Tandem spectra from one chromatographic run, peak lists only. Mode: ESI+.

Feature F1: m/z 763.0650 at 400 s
Product m/z | Abundance
----- | -----
184.0730 | 100
185.0760 | 35
186.0775 | 14
124.9999 | 5
760.1345 | 4
86.0975 | 2

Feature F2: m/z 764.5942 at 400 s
Product m/z | Abundance
----- | -----
764.5931 | 100
184.0731 | 15
579.5323 | 10
186.0774 | 8
185.0762 | 7
623.5027 | 2
187.0794 | 2

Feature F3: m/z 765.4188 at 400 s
Product m/z | Abundance
----- | -----
184.0719 | 100
580.5371 | 64
186.0768 | 48
185.0779 | 45
580.5142 | 17
624.5042 | 14
579.5316 | 12
579.5206 | 11
623.5024 | 10
187.0747 | 8

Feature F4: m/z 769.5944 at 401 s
Product m/z | Abundance
----- | -----
760.5808 | 100
761.5841 | 71
184.0731 | 22
628.5350 | 4

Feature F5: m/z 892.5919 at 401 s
Product m/z | Abundance
----- | -----
834.5969 | 100
184.0730 | 11
751.5637 | 6

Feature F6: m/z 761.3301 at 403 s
Product m/z | Abundance
----- | -----
184.0734 | 100
185.0760 | 7
125.0002 | 4
86.0980 | 2

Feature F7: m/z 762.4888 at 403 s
Product m/z | Abundance
----- | -----
184.0733 | 100
185.0760 | 28
186.0776 | 10
125.0000 | 3
760.1432 | 3

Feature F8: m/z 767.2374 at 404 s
Product m/z | Abundance
----- | -----
625.5218 | 100
626.5213 | 25
626.5443 | 22
184.0694 | 18
581.5176 | 15
651.5312 | 13
580.5361 | 12
626.5001 | 10
581.5635 | 6
581.5278 | 3

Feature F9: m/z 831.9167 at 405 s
Product m/z | Abundance
----- | -----
810.5862 | 100
811.6100 | 79
184.0730 | 57
811.5835 | 50
656.5869 | 36
185.0728 | 19
787.6281 | 13
658.5611 | 12
483.3737 | 10
810.6337 | 9

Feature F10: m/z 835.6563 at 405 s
Product m/z | Abundance
----- | -----
184.0738 | 100
185.0762 | 33
832.9195 | 22
125.0007 | 8
184.9626 | 6
525.3732 | 4
86.0983 | 4
524.3699 | 3
652.5359 | 3

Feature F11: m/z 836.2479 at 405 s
Product m/z | Abundance
----- | -----
184.0738 | 100
185.0770 | 20
125.0007 | 5
832.9144 | 4
86.0984 | 3

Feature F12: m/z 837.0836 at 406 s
Product m/z | Abundance
----- | -----
184.0738 | 100
185.0765 | 26
186.0777 | 9
125.0005 | 4
833.9161 | 4
651.5327 | 4
86.0984 | 2

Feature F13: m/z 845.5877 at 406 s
Product m/z | Abundance
----- | -----
787.5981 | 100
834.5959 | 16
184.0730 | 15
786.5967 | 9
797.5063 | 3
836.6009 | 2
673.5139 | 2

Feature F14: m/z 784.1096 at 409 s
Product m/z | Abundance
----- | -----
724.4957 | 100
184.0738 | 77
600.4938 | 62
578.5135 | 36
762.6026 | 32
146.9817 | 27
782.5786 | 22
757.5518 | 18
734.5848 | 16
723.4882 | 16

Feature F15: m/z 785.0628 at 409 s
Product m/z | Abundance
----- | -----
184.0730 | 100
760.5867 | 69
782.5630 | 57
718.5387 | 47
577.5217 | 32
761.5776 | 25
577.5057 | 17
761.5986 | 16
718.5742 | 16
725.5111 | 14

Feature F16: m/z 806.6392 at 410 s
Product m/z | Abundance
----- | -----
748.5778 | 100
651.5306 | 31
184.0730 | 27
786.5958 | 9
760.5668 | 4
761.5993 | 3

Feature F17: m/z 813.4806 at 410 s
Product m/z | Abundance
----- | -----
184.0728 | 100
185.0766 | 30
186.0766 | 19
810.5923 | 16
628.5343 | 6
811.6010 | 4
124.9994 | 4
627.5339 | 3

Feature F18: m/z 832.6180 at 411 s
Product m/z | Abundance
----- | -----
773.5048 | 100
649.5135 | 94
810.5969 | 10
627.5325 | 9
774.5972 | 7
184.0731 | 7
811.5988 | 7
146.9816 | 5
829.9016 | 3

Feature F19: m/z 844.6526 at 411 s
Product m/z | Abundance
----- | -----
786.5965 | 100
844.6462 | 18
184.0733 | 13

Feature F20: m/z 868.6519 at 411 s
Product m/z | Abundance
----- | -----
810.5959 | 100
868.6473 | 12
184.0730 | 11
727.5632 | 4

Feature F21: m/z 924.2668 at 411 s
Product m/z | Abundance
----- | -----
924.2590 | 100
355.0675 | 36
371.0998 | 32
429.0834 | 26
445.1203 | 20
810.5967 | 15
889.2074 | 12
281.0549 | 8
341.0211 | 7
651.1458 | 6

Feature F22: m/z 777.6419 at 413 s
Product m/z | Abundance
----- | -----
777.6425 | 100
184.0731 | 38
719.5735 | 35
636.5410 | 7
388.2930 | 5
387.2868 | 5
718.5776 | 3
390.2776 | 2
391.2778 | 1
185.0759 | 1

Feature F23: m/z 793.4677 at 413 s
Product m/z | Abundance
----- | -----
652.5340 | 100
651.5316 | 40
341.3037 | 2

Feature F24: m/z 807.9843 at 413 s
Product m/z | Abundance
----- | -----
652.5335 | 100
749.5849 | 39
651.5308 | 11
184.0719 | 9
748.5834 | 3
341.3073 | 2

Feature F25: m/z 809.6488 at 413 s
Product m/z | Abundance
----- | -----
809.6423 | 100
184.0711 | 41
654.5430 | 17
751.5948 | 10
651.5254 | 10
604.5446 | 7
750.5152 | 6
807.0331 | 6
626.5043 | 6
750.5312 | 5

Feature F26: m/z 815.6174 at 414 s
Product m/z | Abundance
----- | -----
674.5168 | 100
815.6213 | 59
772.4960 | 57
184.0720 | 14
652.5370 | 13
164.0080 | 9
771.4845 | 8
673.5079 | 8
811.6026 | 5
692.5510 | 5

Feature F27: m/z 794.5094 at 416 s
Product m/z | Abundance
----- | -----
653.5370 | 100
652.5355 | 31
651.5312 | 12

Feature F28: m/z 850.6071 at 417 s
Product m/z | Abundance
----- | -----
850.6037 | 100
651.5303 | 67
792.5489 | 57
184.0726 | 3

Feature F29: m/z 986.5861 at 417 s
Product m/z | Abundance
----- | -----
792.5483 | 100
986.5753 | 90
651.5320 | 81
195.0349 | 8

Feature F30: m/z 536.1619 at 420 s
Product m/z | Abundance
----- | -----
281.0507 | 100
503.1065 | 35
415.0326 | 34
326.9615 | 26
341.0118 | 16
299.0633 | 16
519.1350 | 15
147.0648 | 14
344.9815 | 11
221.0907 | 9

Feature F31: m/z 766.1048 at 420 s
Product m/z | Abundance
----- | -----
580.5389 | 100
624.5365 | 72
604.5330 | 62
707.4944 | 56
603.5337 | 40
502.4537 | 35
627.5323 | 33
184.0726 | 30
745.5574 | 26
625.5030 | 18

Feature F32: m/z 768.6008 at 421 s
Product m/z | Abundance
----- | -----
627.5300 | 100
341.3041 | 19
330.2781 | 3
625.5178 | 2
629.1704 | 2
203.1795 | 2
766.0783 | 2

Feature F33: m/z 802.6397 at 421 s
Product m/z | Abundance
----- | -----
744.5876 | 100
184.0727 | 16
627.5322 | 3
413.3054 | 3

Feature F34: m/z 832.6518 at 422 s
Product m/z | Abundance
----- | -----
774.5958 | 100
832.6433 | 19
184.0735 | 15
649.5098 | 2
789.4664 | 2

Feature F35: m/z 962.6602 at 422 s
Product m/z | Abundance
----- | -----
962.6597 | 100
768.5555 | 16
627.5329 | 13
184.0731 | 8
195.0358 | 2
709.5154 | 1
959.5550 | 1
341.3034 | 1

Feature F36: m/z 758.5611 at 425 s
Product m/z | Abundance
----- | -----
758.5579 | 100
184.0737 | 35
195.0355 | 22
734.5610 | 6
603.5352 | 5
503.1059 | 3
341.0136 | 3
753.5861 | 2
736.5743 | 2
617.5562 | 2

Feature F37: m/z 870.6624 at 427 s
Product m/z | Abundance
----- | -----
812.6116 | 100
870.6594 | 14
184.0730 | 11
729.5817 | 9
811.5275 | 3

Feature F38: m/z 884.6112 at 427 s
Product m/z | Abundance
----- | -----
884.6057 | 100
825.5371 | 20
699.5245 | 14
701.5495 | 13
699.5698 | 6
824.4987 | 4
784.5821 | 4
826.6307 | 4
762.6008 | 3
701.5240 | 3

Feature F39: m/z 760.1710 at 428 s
Product m/z | Abundance
----- | -----
184.0735 | 100
125.0004 | 3
741.6204 | 3

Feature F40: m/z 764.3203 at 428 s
Product m/z | Abundance
----- | -----
184.0737 | 100
185.0766 | 19
125.0004 | 5
86.0981 | 2

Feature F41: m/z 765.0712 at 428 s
Product m/z | Abundance
----- | -----
184.0742 | 100
185.0770 | 30
186.0780 | 11
125.0004 | 4
762.1479 | 3

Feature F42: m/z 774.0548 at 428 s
Product m/z | Abundance
----- | -----
762.5968 | 100
763.6018 | 44
184.0739 | 26
725.5051 | 16
601.5162 | 9
726.5079 | 7
579.5344 | 4
602.5149 | 4
146.9808 | 3
764.6132 | 3

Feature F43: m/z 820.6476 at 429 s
Product m/z | Abundance
----- | -----
762.5967 | 100
820.6479 | 15
184.0737 | 13

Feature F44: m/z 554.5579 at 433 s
Product m/z | Abundance
----- | -----
536.5307 | 100
265.2716 | 47
264.2684 | 31
266.2750 | 26
518.5201 | 10
283.2830 | 7
535.5287 | 5
253.2715 | 4
282.2799 | 4
284.2860 | 3

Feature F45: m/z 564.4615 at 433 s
Product m/z | Abundance
----- | -----
564.4689 | 100
519.4648 | 96
518.4850 | 48
209.1180 | 46
529.4531 | 43
508.4132 | 42
547.4637 | 41
262.2523 | 40
237.1120 | 26
265.2763 | 24

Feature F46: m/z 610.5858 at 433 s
Product m/z | Abundance
----- | -----
610.5836 | 100
59.0629 | 22
534.5232 | 9
264.2660 | 4
534.4979 | 3
221.0883 | 3
60.9750 | 1

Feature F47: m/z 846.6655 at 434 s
Product m/z | Abundance
----- | -----
788.6122 | 100
846.6667 | 12
184.0735 | 12

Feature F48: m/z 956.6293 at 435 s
Product m/z | Abundance
----- | -----
762.5957 | 100
956.6249 | 23
788.6106 | 18
603.5331 | 10
184.0723 | 10
939.8178 | 5

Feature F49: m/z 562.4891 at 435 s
Product m/z | Abundance
----- | -----
517.4584 | 100
527.4429 | 99
201.0896 | 26
562.4814 | 25
159.0799 | 13
545.4432 | 9
515.7969 | 4
219.1025 | 3
215.1454 | 2

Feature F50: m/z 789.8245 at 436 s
Product m/z | Abundance
----- | -----
184.0735 | 100
185.0759 | 38
787.0833 | 20
125.0006 | 9
184.9626 | 5
525.3734 | 4
86.0980 | 4
524.3677 | 3
606.5508 | 2
184.8499 | 2

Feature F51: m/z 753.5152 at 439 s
Product m/z | Abundance
----- | -----
362.2767 | 100
361.2731 | 98
612.5403 | 67
392.2915 | 66
393.2950 | 57
485.2854 | 10
735.5472 | 8
484.2799 | 8
611.5380 | 7
294.3148 | 5

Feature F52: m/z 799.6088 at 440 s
Product m/z | Abundance
----- | -----
658.5716 | 100
788.6144 | 93
657.5634 | 21
656.5672 | 20
184.0728 | 18
751.5126 | 9
627.5345 | 9
751.5379 | 8
253.0880 | 5
789.6129 | 5

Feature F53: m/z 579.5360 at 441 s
Product m/z | Abundance
----- | -----
579.5320 | 100
550.6298 | 36
561.5438 | 29
253.2475 | 7
262.2465 | 7
263.2516 | 4
561.5630 | 4
262.2585 | 2
97.1003 | 1

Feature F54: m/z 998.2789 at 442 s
Product m/z | Abundance
----- | -----
998.2889 | 100
371.0971 | 24
355.0682 | 18
445.1206 | 16
429.0917 | 13
963.2280 | 11
341.0222 | 6
963.2667 | 6
341.0018 | 5
281.0532 | 5

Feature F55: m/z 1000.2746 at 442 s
Product m/z | Abundance
----- | -----
1000.2874 | 100
355.0669 | 12
371.0992 | 11
965.2590 | 10
965.2344 | 8
431.0849 | 7
430.0891 | 6
341.0187 | 5
447.1076 | 4
429.0887 | 4

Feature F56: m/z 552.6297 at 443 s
Product m/z | Abundance
----- | -----
552.6348 | 100
534.5247 | 51
264.2677 | 44
516.5073 | 6
282.2820 | 4
252.2654 | 3
550.8557 | 2
517.4586 | 2
270.2714 | 1
504.5007 | 1

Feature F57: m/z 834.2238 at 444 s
Product m/z | Abundance
----- | -----
834.2151 | 100
371.0997 | 38
355.0684 | 37
445.1188 | 22
429.0853 | 18
776.6135 | 16
281.0490 | 8
341.0168 | 8
184.0727 | 6
223.0634 | 5

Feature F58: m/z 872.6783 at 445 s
Product m/z | Abundance
----- | -----
814.6294 | 100
872.6787 | 22
184.0729 | 10

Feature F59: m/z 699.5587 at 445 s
Product m/z | Abundance
----- | -----
59.0626 | 100
601.5252 | 26
579.5286 | 25
551.5231 | 25
389.0655 | 14

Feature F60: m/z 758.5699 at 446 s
Product m/z | Abundance
----- | -----
758.5641 | 100
605.5475 | 48
740.6304 | 37
413.3002 | 23
723.5195 | 11
385.2713 | 11
578.5766 | 10
741.5547 | 7
560.5596 | 6
265.2735 | 6

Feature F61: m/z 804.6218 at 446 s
Product m/z | Abundance
----- | -----
804.6197 | 100
746.5836 | 58
605.5491 | 29
184.0728 | 7
663.5681 | 1
415.3245 | 1
802.0713 | 1
655.5602 | 1

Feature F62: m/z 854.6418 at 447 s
Product m/z | Abundance
----- | -----
796.5834 | 100
655.5646 | 96
795.6233 | 22
671.6070 | 20
795.5886 | 17
791.5276 | 12
791.5531 | 10
794.6006 | 9
795.5418 | 8
795.4907 | 6

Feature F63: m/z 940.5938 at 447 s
Product m/z | Abundance
----- | -----
746.5948 | 100
940.5856 | 43
605.5522 | 31
184.0710 | 16
605.5331 | 15
195.0344 | 9
880.4998 | 9
880.5297 | 5
820.5023 | 4
796.6409 | 4

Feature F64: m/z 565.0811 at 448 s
Product m/z | Abundance
----- | -----
371.0517 | 100
195.0359 | 35
565.0883 | 21
329.0048 | 15
547.4733 | 8
310.9939 | 8
161.0977 | 6
353.0381 | 6
268.9499 | 5
473.3958 | 5

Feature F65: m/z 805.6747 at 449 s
Product m/z | Abundance
----- | -----
805.6714 | 100
184.0735 | 26
414.3094 | 17
413.3029 | 13
664.5706 | 10
392.2919 | 8
393.2956 | 6
747.6104 | 3
537.3101 | 2
787.5796 | 1

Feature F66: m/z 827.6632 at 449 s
Product m/z | Abundance
----- | -----
827.6523 | 100
784.5366 | 18
644.5977 | 17
768.5682 | 9
663.4839 | 5
768.6108 | 4
686.5459 | 4
768.5909 | 3
308.2585 | 2
164.0089 | 2

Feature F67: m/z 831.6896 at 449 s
Product m/z | Abundance
----- | -----
831.6874 | 100
184.0728 | 23
771.6079 | 12
773.6169 | 8
773.6436 | 4
712.5285 | 1
829.0027 | 1
632.5782 | 1
125.0003 | 1
773.5738 | 1

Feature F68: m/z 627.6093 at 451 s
Product m/z | Abundance
----- | -----
627.6068 | 100
59.0635 | 24
237.0761 | 6
554.5079 | 6
609.5556 | 5
195.0349 | 4
239.0030 | 3
60.0701 | 2
60.0581 | 1
518.4554 | 1

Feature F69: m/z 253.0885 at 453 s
Product m/z | Abundance
----- | -----
195.0366 | 100
116.9687 | 81
59.0633 | 40
253.0900 | 12
134.9803 | 6
88.9387 | 4
114.9517 | 4

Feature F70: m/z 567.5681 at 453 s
Product m/z | Abundance
----- | -----
549.5408 | 100
264.2681 | 36
265.2718 | 34
531.5286 | 11
282.2779 | 6
283.2838 | 5
548.5411 | 4
252.2699 | 3
253.2732 | 3

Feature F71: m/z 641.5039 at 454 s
Product m/z | Abundance
----- | -----
641.5023 | 100
195.0359 | 27
371.0553 | 25
389.0627 | 15
565.0779 | 13
253.0895 | 9
313.2749 | 3
583.1037 | 2
59.0642 | 1
116.9673 | 1

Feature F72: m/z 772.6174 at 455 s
Product m/z | Abundance
----- | -----
772.6085 | 100
631.5615 | 58
184.0737 | 12

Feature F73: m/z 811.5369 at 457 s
Product m/z | Abundance
----- | -----
195.0357 | 100
811.5369 | 29
752.5747 | 6
748.5120 | 6
670.5762 | 5
116.9687 | 4
617.5818 | 4
752.5273 | 3
628.5340 | 3
313.2750 | 3

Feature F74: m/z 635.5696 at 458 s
Product m/z | Abundance
----- | -----
313.2730 | 100
314.2762 | 87
618.5130 | 64
600.5031 | 47
362.2750 | 23
287.2342 | 19
361.2721 | 17
288.2408 | 16
270.2299 | 11
269.2246 | 9

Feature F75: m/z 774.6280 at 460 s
Product m/z | Abundance
----- | -----
774.6296 | 100
184.0726 | 16
633.5668 | 9
632.5648 | 2
631.5784 | 2
371.2212 | 1
731.4591 | 1
445.1167 | 1
111.0925 | 1
772.1018 | 1

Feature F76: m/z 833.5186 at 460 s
Product m/z | Abundance
----- | -----
639.4924 | 100
392.2883 | 12
389.2997 | 12
217.0194 | 7
774.6397 | 6
803.5871 | 5
775.6206 | 5
195.0272 | 4
355.0780 | 4
392.3193 | 3

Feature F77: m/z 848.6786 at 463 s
Product m/z | Abundance
----- | -----
790.6299 | 100
848.6693 | 26
184.0735 | 12

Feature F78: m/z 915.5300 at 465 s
Product m/z | Abundance
----- | -----
721.5015 | 100
253.0891 | 35
195.0368 | 10
856.5933 | 4
855.5808 | 4
59.0623 | 3
857.4844 | 3
855.4954 | 2

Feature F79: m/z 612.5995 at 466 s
Product m/z | Abundance
----- | -----
594.5823 | 100
357.0632 | 28
576.5830 | 20
312.3230 | 17
318.2985 | 16
300.2907 | 13
282.2776 | 12
264.2764 | 12
341.3031 | 9
594.5605 | 7

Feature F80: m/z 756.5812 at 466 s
Product m/z | Abundance
----- | -----
756.5826 | 100
365.3021 | 16
615.5672 | 15
392.2948 | 10
367.3237 | 6
738.5538 | 4
390.2822 | 4
418.3163 | 2
294.3142 | 2
488.3097 | 1

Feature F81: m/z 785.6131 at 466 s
Product m/z | Abundance
----- | -----
785.6055 | 100
644.5931 | 59
642.5892 | 13
643.6051 | 10
643.5823 | 8
641.5626 | 5
591.5630 | 3
533.3334 | 2
59.0639 | 2
253.0921 | 2

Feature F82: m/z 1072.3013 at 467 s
Product m/z | Abundance
----- | -----
1072.3086 | 100
371.1009 | 15
355.0673 | 14
1037.2562 | 10
445.1188 | 8
429.0887 | 6
281.0517 | 5
519.1443 | 4
445.1053 | 4
341.0153 | 3

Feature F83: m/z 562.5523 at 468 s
Product m/z | Abundance
----- | -----
544.5333 | 100
264.2705 | 69
250.2518 | 15
161.1132 | 6

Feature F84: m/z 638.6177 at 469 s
Product m/z | Abundance
----- | -----
638.6160 | 100
603.5209 | 30
621.5272 | 23
314.2782 | 16
59.0627 | 16
365.2963 | 14
364.2914 | 12
315.2801 | 10
313.2731 | 8
363.2860 | 7

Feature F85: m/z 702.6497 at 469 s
Product m/z | Abundance
----- | -----
59.0632 | 100
626.5798 | 8
60.0661 | 8
281.0581 | 6
642.3344 | 5
667.1954 | 4
626.5406 | 2

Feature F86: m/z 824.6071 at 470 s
Product m/z | Abundance
----- | -----
824.6177 | 100
683.5921 | 77
630.5979 | 16
629.5983 | 2
184.0714 | 2
781.5039 | 2

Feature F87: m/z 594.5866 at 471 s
Product m/z | Abundance
----- | -----
594.5792 | 100
576.5810 | 24
59.0616 | 17
195.0398 | 13
517.4709 | 9

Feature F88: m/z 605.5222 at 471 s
Product m/z | Abundance
----- | -----
605.5212 | 100
217.0177 | 52
411.0471 | 37
59.0622 | 20
569.4539 | 6
569.4274 | 2
541.4385 | 1

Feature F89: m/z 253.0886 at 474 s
Product m/z | Abundance
----- | -----
195.0355 | 100
116.9683 | 79
59.0635 | 41
253.0900 | 13
134.9792 | 6
152.9891 | 4
88.9376 | 3
114.9533 | 2

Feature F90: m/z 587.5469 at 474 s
Product m/z | Abundance
----- | -----
587.5455 | 100
552.5042 | 49
314.2763 | 33
313.2726 | 27
514.4568 | 18
551.5098 | 3
570.5163 | 2
240.2387 | 1
312.2731 | 1

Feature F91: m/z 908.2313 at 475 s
Product m/z | Abundance
----- | -----
908.2283 | 100
371.1016 | 24
355.0681 | 18
445.1212 | 13
429.0919 | 11
281.0516 | 5
796.5786 | 5
341.0150 | 4
223.0614 | 3
297.0811 | 3

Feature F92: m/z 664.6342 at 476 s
Product m/z | Abundance
----- | -----
608.4030 | 100
608.3862 | 95
496.2580 | 95
647.5522 | 83
496.2762 | 68
552.3301 | 57
314.2715 | 43
495.2737 | 36
629.5388 | 31
59.0632 | 26

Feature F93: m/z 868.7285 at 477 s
Product m/z | Abundance
----- | -----
868.7265 | 100
792.6616 | 12
630.6243 | 11
184.0722 | 8
810.6667 | 7
792.6904 | 5
648.6180 | 5
264.2681 | 4
59.0638 | 2
683.5956 | 1

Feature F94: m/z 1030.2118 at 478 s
Product m/z | Abundance
----- | -----
1019.7257 | 100
1018.7177 | 54
591.4948 | 10
981.6161 | 9
184.0742 | 8
857.6370 | 5
1019.7875 | 4
1012.7419 | 4
981.6581 | 4
959.6397 | 3

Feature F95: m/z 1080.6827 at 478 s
Product m/z | Abundance
----- | -----
1080.6863 | 100
730.4759 | 76
1022.7394 | 60
1022.7087 | 20
1021.7440 | 13
590.3266 | 12
649.3656 | 9
184.0740 | 8
1021.7749 | 5
671.3755 | 4

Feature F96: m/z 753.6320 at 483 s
Product m/z | Abundance
----- | -----
753.6245 | 100
693.4948 | 42
633.4767 | 25
693.5492 | 14
321.2108 | 9
559.5452 | 7
59.0617 | 6
693.5706 | 6
672.2384 | 5
361.2762 | 3

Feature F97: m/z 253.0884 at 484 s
Product m/z | Abundance
----- | -----
195.0356 | 100
116.9684 | 72
59.0633 | 39
253.0880 | 12
134.9792 | 5
114.9532 | 4
152.9897 | 4
88.9381 | 3

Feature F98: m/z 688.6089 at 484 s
Product m/z | Abundance
----- | -----
342.3076 | 100
671.5457 | 60
341.3051 | 59
343.3116 | 55
653.5394 | 41
312.2392 | 15
386.2761 | 14
294.2273 | 11
387.2793 | 9
313.2713 | 8

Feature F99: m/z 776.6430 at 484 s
Product m/z | Abundance
----- | -----
776.6439 | 100
184.0738 | 17
691.5234 | 13
714.5017 | 6
385.2721 | 5
479.3723 | 2
694.5327 | 2
714.5512 | 2
716.4818 | 2
392.2958 | 2

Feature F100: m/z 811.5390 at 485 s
Product m/z | Abundance
----- | -----
617.5107 | 100
811.5338 | 78
670.6198 | 65
217.0186 | 53
617.5646 | 52
669.6256 | 13
793.6733 | 9
616.5614 | 9
617.6030 | 8
626.5255 | 7

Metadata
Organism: Mus musculus
Health: control
Material: Retina
Genotype: db/m control
Method: positive ion mode
Dataset: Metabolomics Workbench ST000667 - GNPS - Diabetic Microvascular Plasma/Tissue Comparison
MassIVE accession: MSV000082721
